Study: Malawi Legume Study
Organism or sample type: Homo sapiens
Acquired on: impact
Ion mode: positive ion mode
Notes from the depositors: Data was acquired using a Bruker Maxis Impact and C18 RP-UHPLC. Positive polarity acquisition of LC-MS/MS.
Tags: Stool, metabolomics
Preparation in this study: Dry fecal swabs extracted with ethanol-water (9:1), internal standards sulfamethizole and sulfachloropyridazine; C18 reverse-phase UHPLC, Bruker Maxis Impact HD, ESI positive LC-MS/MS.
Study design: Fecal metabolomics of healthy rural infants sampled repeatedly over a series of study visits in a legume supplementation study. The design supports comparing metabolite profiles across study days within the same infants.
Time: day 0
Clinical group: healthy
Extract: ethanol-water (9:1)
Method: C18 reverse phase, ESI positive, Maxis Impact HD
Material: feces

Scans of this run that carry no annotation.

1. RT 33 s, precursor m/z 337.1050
strong (>30%): 337.1071
medium (5-30%): 331.2167 265.9654 294.9236 111.0896 133.0259 328.9420 126.0556 116.0677 258.9784 311.0042 161.9959 271.2063 136.0783 167.0206 216.0511 158.0262 318.2126
weak (<5%): 247.0393 333.9845 286.8865 288.0883

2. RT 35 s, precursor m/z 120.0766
strong (>30%): 120.0806
medium (5-30%): 78.9828 103.0530
weak (<5%): 115.0046 91.0584 96.9978

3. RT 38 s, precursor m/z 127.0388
strong (>30%): 127.0392 84.9586
medium (5-30%): 102.9686 111.9917 114.0441
weak (<5%): 110.0294 120.9762 108.0438

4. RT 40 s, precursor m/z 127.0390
strong (>30%): 127.0381 84.9583
medium (5-30%): 102.9685 97.0284 114.0079 114.9602 84.0431
weak (<5%): 117.0128

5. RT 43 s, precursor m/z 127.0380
strong (>30%): 127.0377 84.9585
medium (5-30%): 84.0429
weak (<5%): 80.0458 85.0506 109.0275 120.9794 110.0554 86.9504 116.9732

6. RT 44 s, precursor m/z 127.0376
strong (>30%): 127.0395 84.9584
medium (5-30%): 102.9727 84.0603
weak (<5%): 82.0634

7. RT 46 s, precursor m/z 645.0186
strong (>30%): 645.0201
medium (5-30%): 250.0285 472.3961 486.0614 337.1114 286.0300 432.3250 458.8680 353.9492 371.6992 539.9645 421.4973 637.4817 432.9307 641.1703 407.0490 554.7932 216.8930 297.1370 442.1294 526.0596 333.9482

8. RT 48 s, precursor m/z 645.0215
strong (>30%): 427.0469 482.9940 389.9366 314.3705 641.5333 186.0878 460.9788 504.8079 521.6812 323.1009 466.1343 498.4412 395.0568 464.3835 510.0149 591.5638 591.9554 237.0518 286.0440 480.1779 409.9992 529.5861

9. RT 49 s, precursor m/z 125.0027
strong (>30%): 84.9587
medium (5-30%): 102.9702
weak (<5%): 98.9851 120.9753

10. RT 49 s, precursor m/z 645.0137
strong (>30%): 645.0107 388.4211 340.8418 384.8914 196.1188 450.5477 255.1444 420.9048 408.4176 440.9048 450.6536 516.2297 356.4181 483.0005 544.0153 548.6544 186.0779 495.3963 564.1005 496.2426 323.9837 484.8348

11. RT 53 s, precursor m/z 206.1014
strong (>30%): 188.0714
medium (5-30%): 146.0590 118.0628 159.0898
weak (<5%): 189.0707 188.0350 170.0596 144.0773 170.8359 132.0784

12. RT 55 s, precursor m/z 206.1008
strong (>30%): 188.0710 146.0601
medium (5-30%): 189.0745 144.0798 118.0642 159.0910 170.0591 132.0805
weak (<5%): 115.0564 130.0629

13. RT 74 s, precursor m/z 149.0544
strong (>30%): 132.1037 132.0040 122.0119 89.0426 108.9729 146.0360 105.0354 99.0039 99.0435 80.9889

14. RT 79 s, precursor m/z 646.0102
strong (>30%): 644.0125
medium (5-30%): 290.9316 578.3128 239.0346 210.9738 432.7881 475.8550 361.3412 526.6931 437.3279 462.9277 238.9161 417.8520 514.8784 294.8887 606.2851 409.9153 391.4447 433.1159 385.0469 543.3882 378.2935

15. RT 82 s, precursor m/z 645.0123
strong (>30%): 645.0101 494.4446
medium (5-30%): 266.0529 547.0554 293.9203 540.0299 637.9672 431.9644 525.5777 582.3676 503.2830 541.3962 445.0784 322.1219 404.9092 555.8953 374.9209 408.2596 437.6776 543.8879 581.0214 297.8749

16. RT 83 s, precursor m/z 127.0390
strong (>30%): 127.0387 84.9587
medium (5-30%): 120.9812 102.9610

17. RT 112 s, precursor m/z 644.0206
strong (>30%): 469.9423 602.0273 204.0906 601.1742 343.8970 138.0538 496.4651 305.0598 518.4868 493.9479 503.2971 330.9467 334.8546 355.0619 494.8990 611.1478 379.9687 498.8430 499.1927 580.0234 149.0615 162.9233

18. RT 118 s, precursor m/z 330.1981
strong (>30%): 156.0786 294.1782 308.9254 274.1675 121.1456 98.0618 86.0969 308.0849 321.1320 260.9164 300.8937 265.1357 87.0980 120.0583 183.1546 281.0291 303.1176 226.1352 280.9395 321.0915 99.0610 227.9194

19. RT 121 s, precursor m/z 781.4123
strong (>30%): 781.4065
medium (5-30%): 187.1073 553.3005 367.1928 258.1451 529.9202 404.7666 461.1703 705.9579 309.9506 584.1412 409.0427 248.9599 171.1133 199.1044 388.8571 359.2527 230.1160 411.0919 544.1093 711.1338 290.0273

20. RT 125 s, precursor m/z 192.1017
strong (>30%): 192.1040
medium (5-30%): 135.0464 167.9668 150.0880 178.0248 173.0546 153.0359 154.9753 154.9499 85.9643 134.0977 164.0678 119.0583 168.9582 169.0352 145.0167 188.0945
weak (<5%): 149.0798

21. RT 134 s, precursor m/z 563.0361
strong (>30%): 293.0142
medium (5-30%): 294.0107 295.0093 480.9371 311.0249 345.0027 271.0261 339.2205 290.0096 425.8588 363.0055 559.7305 211.2586 326.9912 559.8970 334.0480 366.9680 477.2857 539.4137 131.0859 446.4245 144.0538

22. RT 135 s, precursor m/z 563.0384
strong (>30%): 293.0142
medium (5-30%): 294.0231 311.0249 295.0127 156.0097 345.0127 363.0104 508.0017
weak (<5%): 345.0017 462.0954 271.0257 533.1876 385.2289 213.9810 334.0426 365.0113 469.0337 140.0666 303.9919 469.1085 324.8581 404.1187

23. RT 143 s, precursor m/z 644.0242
strong (>30%): 641.0001 289.1701 589.0370 427.0147 517.9369
medium (5-30%): 482.3986 538.7882 549.0071 587.8825 595.6878 514.3414 554.5096 580.5825 402.4150 549.9214 310.1367 533.7469 559.3897 278.9233 552.2592 527.4382 323.9382

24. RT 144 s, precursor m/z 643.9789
strong (>30%): 397.1262 168.0674 586.2510 481.0911 494.8433 329.1564 642.2838 553.3472 596.8701 640.7564 475.9681 494.5310 518.0018 516.5833 267.0009 297.9914 418.7729 217.0780 229.1161 453.8692 474.9396 531.0259

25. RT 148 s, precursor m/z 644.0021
strong (>30%): 602.0369 457.9863 517.0798 551.5251 454.8794 622.0277 467.0481 559.0434 535.5892 437.0199 126.0546 219.0188 382.8330 328.7233 521.0499 217.0862 392.0786 532.0076 640.9868 518.4700 540.0302 286.0627

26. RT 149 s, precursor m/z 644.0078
strong (>30%): 644.0129
medium (5-30%): 602.0297 315.9796 584.3640 426.9794 450.0981 530.4089 510.4674 622.0233 545.5194 557.2506 641.3306 641.5122 168.0633 365.1698 629.7815 220.8282 528.2618 133.1197 405.0053 413.7939 589.8024

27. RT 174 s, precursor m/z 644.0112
strong (>30%): 644.0109
medium (5-30%): 622.0247 384.8721 434.6789 497.8935 327.9962 340.0035 371.9594 539.8276 565.4821 185.0165 382.9990 473.9827 554.0118 186.0555 497.2132 552.9141 632.7518 640.9923 145.0258 192.0607 252.0322

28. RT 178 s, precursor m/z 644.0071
strong (>30%): 644.0103
medium (5-30%): 617.9418 531.4729 532.2747 254.9780 353.0475 575.1149 530.3547 555.4219 503.0641 558.4993 601.3381 400.9584 597.9208 585.0362 311.0837 381.9219 467.0692 556.9673 181.1011 427.9998 502.0008

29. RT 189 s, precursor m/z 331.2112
strong (>30%): 331.2072
medium (5-30%): 149.0591 249.8119 316.9600 279.8855 255.0174 185.0715 163.1098 287.9989 149.1766 329.1975 231.0746 324.9911 315.2718 231.9929 318.9714 97.0278 238.9072 247.2428 273.7832 89.0580 109.0985

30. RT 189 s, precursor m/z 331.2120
strong (>30%): 331.2088
medium (5-30%): 329.1955 149.0603 199.1347 283.0130 238.1655 242.0993 256.0662 306.8999 85.0275 169.0493 247.0742 313.1441 125.1302 162.1000 186.9237 187.1063 288.9320 314.0744
weak (<5%): 280.9063 309.9386 310.8430

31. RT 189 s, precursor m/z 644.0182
strong (>30%): 644.0099
medium (5-30%): 364.2527 328.9774 639.2531 529.0555 568.1093 480.5627 530.2979 581.9236 208.9259 339.1481 486.1427 506.8210 131.0785 308.9354 620.6178 259.1092 476.7678 528.0653 549.3924 257.1844 407.8787

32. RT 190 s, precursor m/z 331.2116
strong (>30%): 331.2102
medium (5-30%): 149.0613 273.9337 170.0285 276.2695 302.9276 229.0415 278.9487 305.9381 329.1936
weak (<5%): 125.0941 189.0500 193.1059 241.0698 151.0092 171.1183 314.8649 218.0984 296.9248 329.3747 84.9558 204.8834

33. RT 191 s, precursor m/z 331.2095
strong (>30%): 331.2104
medium (5-30%): 109.1028 149.0620 275.1446 329.1951 215.9678 245.0360 231.9936 311.1139 289.9312 177.1408 304.9215 271.0926 318.9387 122.0598 188.0978
weak (<5%): 236.9322 309.6872 168.0401 180.0181 268.1577 278.8566

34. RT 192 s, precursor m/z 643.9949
strong (>30%): 641.0123 402.4930 482.0063 395.0327 327.1637 601.2734 623.2350 338.2125 419.7159 597.2505 294.0203 611.1142 635.9698 440.4590 471.0309 586.8836 326.1282 484.0687 539.4963 555.1140 613.5126 641.2495

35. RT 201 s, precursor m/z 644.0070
strong (>30%): 644.0093
medium (5-30%): 553.7982 582.6183 280.0462 441.0452 507.9060 513.3870 469.1795 270.8654 640.9952 464.9945 503.8167 620.6338 543.2194 588.9385 594.7002 236.9280 259.0921 268.9628 396.4559 603.0477 145.0480

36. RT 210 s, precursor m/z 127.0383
strong (>30%): 84.9577 127.0396
medium (5-30%): 108.0416 105.0177

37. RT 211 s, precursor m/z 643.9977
strong (>30%): 563.0207 555.9402 548.0208 379.2966 566.8906 215.9727 396.2348 439.0286 308.0020 503.8057 641.0503 615.7653 424.0329 89.0583 124.0446 162.9752 273.0833 469.1401 520.9158 601.5469 641.3782 107.0851

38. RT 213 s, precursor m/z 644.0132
strong (>30%): 644.0104
medium (5-30%): 184.0719 423.2516 156.9877 297.1003 355.0408 298.1631 490.8033 641.3514 367.0161 527.9393 607.3245 459.9842 551.0205 213.1593 443.9298 466.2378 543.3403 501.2761 331.1698 396.0985 467.1617

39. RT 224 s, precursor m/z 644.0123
strong (>30%): 644.0087
medium (5-30%): 149.0629 602.0444 337.0935 623.3091 143.1177 619.0225 584.8867 159.0052 569.3918 302.1069 462.9476 466.3041 481.9550 525.4249 265.9140 274.0434 369.1401 454.2736 201.1239 239.0748 267.0479

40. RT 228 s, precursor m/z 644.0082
strong (>30%): 644.0142
medium (5-30%): 301.1544 559.1742 459.8581 607.4576 610.4710 455.1510 461.1832 162.0526 642.3008 396.9107 600.0140 469.9099 123.0758 481.2680 631.1859 252.0797 636.6508 562.3502 602.9783 563.8732 625.1381

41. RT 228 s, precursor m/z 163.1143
strong (>30%): 137.0505 140.0576 105.0211 140.9917 157.9969 106.0323 149.0548 84.9606 138.9905 102.9671 116.9920 139.9792 151.0669 127.0896 128.0216 163.1168

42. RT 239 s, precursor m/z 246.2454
strong (>30%): 246.2428
medium (5-30%): 106.0843 227.1950
weak (<5%): 173.0228 101.9474 225.0743 233.0762 83.0821 125.1024 205.1049 234.0845 228.1472 145.8352 186.9915 209.9704 185.0428 205.8752 233.1123 88.0656 204.9589 229.1625 169.0855

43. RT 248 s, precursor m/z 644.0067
strong (>30%): 644.0052
medium (5-30%): 641.3770 484.1705 177.0567 543.1957 614.5735 236.9192 544.5674 137.0640 570.9728 185.1381 544.1316 565.0990 624.5918 290.3282 589.0692 642.1803 638.9543 488.3527 520.2762 599.0900 371.1244

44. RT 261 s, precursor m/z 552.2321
strong (>30%): 529.2155 413.2329 493.1949 431.2470 511.2032
medium (5-30%): 432.2526 530.2205 531.2219 414.2391 395.2235 396.2281 154.9359 512.2104 494.2069 413.1815 338.1192 528.9705 350.1715 500.8470 251.0195 375.2466 193.0458

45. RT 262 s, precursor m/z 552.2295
strong (>30%): 529.2143 413.2386
medium (5-30%): 431.2473 493.1897 530.2202 511.2020 531.2213 395.2205 414.2413 512.2075 552.2338 494.2012 396.2323 272.9946 432.2592
weak (<5%): 550.6179 255.0948 449.2587 219.0724 513.2064 511.2494 254.9487

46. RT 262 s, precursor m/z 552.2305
strong (>30%): 529.2153 413.2348 511.2024
medium (5-30%): 530.2131 395.2273 493.1955 431.2471 414.2373 531.2192 432.2603 512.2059 532.2126 494.1928 189.1533
weak (<5%): 251.0998 201.1622 450.2568 396.2343 154.9311 513.2128 172.9436 411.1661

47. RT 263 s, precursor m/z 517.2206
strong (>30%): 142.9391 517.2178
medium (5-30%): 429.1154 437.2668 119.0829 395.4629 399.3371 454.5196 86.0943 140.0726 162.1055 164.9173 332.8132 360.3731 515.1857 90.9765 368.9607 144.9356 185.1173 388.0691 422.8863 472.0123

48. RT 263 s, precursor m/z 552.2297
strong (>30%): 529.2166 511.2056 413.2385
medium (5-30%): 530.2169 493.1959 431.2498 395.2250 512.2096 531.2107 414.2420 494.1917
weak (<5%): 495.2186 133.1009 251.0934 552.2340 432.2497 397.2264 398.2158 412.2211 529.0965

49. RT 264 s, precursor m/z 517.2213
strong (>30%): 142.9387 517.2199
medium (5-30%): 286.9759 419.2527 162.1143 379.1122 313.8744 146.0436 187.1462 173.1322 414.2252 387.0410 160.9480 392.1080 420.8387 445.5350 460.0276 223.0738 343.0322 416.9974 141.0940 184.0745

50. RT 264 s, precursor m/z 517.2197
strong (>30%): 517.2224 142.9395
medium (5-30%): 162.1082 120.0865 308.1736 443.0124 356.0892 158.1025 483.9419 492.1537 177.1216 123.0406 474.0351 514.3094 121.0275 295.0100 383.0938 162.9523 207.1249 496.0531 314.2083 85.0284

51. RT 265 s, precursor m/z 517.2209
strong (>30%): 142.9383 517.2245
medium (5-30%): 144.9459 357.2738 147.1237 485.2069 497.7348 236.8945 350.6828 173.0256 339.1238 404.7983 471.2836 481.9752 160.9487 222.9613 351.0728 388.0738 462.1370 250.0795 424.1265 488.7267

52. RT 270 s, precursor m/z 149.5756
strong (>30%): 105.0364 90.9037 141.0643 122.0153 108.9152 126.9754 128.9903 132.0030 132.9974

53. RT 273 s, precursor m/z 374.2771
strong (>30%): 355.2639
medium (5-30%): 356.2667 374.2821 239.1777 254.2031 199.1521 245.1548 185.1336 319.2440
weak (<5%): 157.1017 337.2523 173.1337 171.1164 213.1637 273.1852 145.0996 357.2679 247.1711 227.1846 147.1156 107.0844 255.2108

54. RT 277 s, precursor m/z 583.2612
strong (>30%): 583.2607 297.1252
medium (5-30%): 495.1964 188.9702 529.5350 580.3486 159.0781 224.0900 359.3225 321.1151 492.4801 278.1448 314.1244 379.8982 451.2005 552.3365 219.8027 548.0027 183.0607 183.1126 119.0505 379.0627

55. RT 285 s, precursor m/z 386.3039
strong (>30%): 95.0878 319.0440 172.9115 183.1771 147.1138 294.0687 166.0841 323.1323 337.9460 237.0302 339.0228 116.0601 318.1086 373.9913 109.0911 335.2349 337.8129 165.1646 328.2282 369.1616 384.2685 241.9461

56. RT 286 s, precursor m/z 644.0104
strong (>30%): 644.0124
medium (5-30%): 551.5033 493.8680 363.8735 329.1389 298.7930 304.1724 565.9979 130.0642 209.1070 492.4425 459.0515 470.0257 586.7425 237.0303 574.0292 174.0443 433.3628 561.0897 564.3230 191.0126 295.0242

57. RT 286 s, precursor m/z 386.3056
strong (>30%): 250.9416 370.0423 327.6658 319.0189 315.1385 334.0653 222.9396 255.1032 330.1625 202.8947 293.2120 360.9738 173.0948 95.0824 169.9528 339.7637 367.3542 266.1614 293.8153 326.9913 345.0562 349.9412

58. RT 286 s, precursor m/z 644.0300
strong (>30%): 605.2422 431.8452 598.0384 311.0462 387.9580 610.9069 598.9732 622.0263 610.2359 538.1141 570.1148 581.8574 348.1253 452.9292 609.1365 127.0379 516.3403 552.6280 611.0445 354.0169 451.9466 556.9372

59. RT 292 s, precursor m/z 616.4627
strong (>30%): 337.1160 288.9285 558.0222 289.9414 616.4716 477.9901 267.9459 269.9364 245.9349 246.9207 274.9363 247.9313 182.9686 383.3289 331.9524 513.2207 111.0458 254.9230 227.9233 413.2438 522.9630 204.9736

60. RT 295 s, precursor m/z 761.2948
strong (>30%): 475.1744 299.1425
medium (5-30%): 476.1666 300.1442 759.2825 184.0763 583.2648 386.2138 414.1477 576.8886 712.4599 516.7063 546.2903 636.2956 642.0324 180.1015 209.1128 413.0316 428.2021 595.1329 666.2158 212.1093
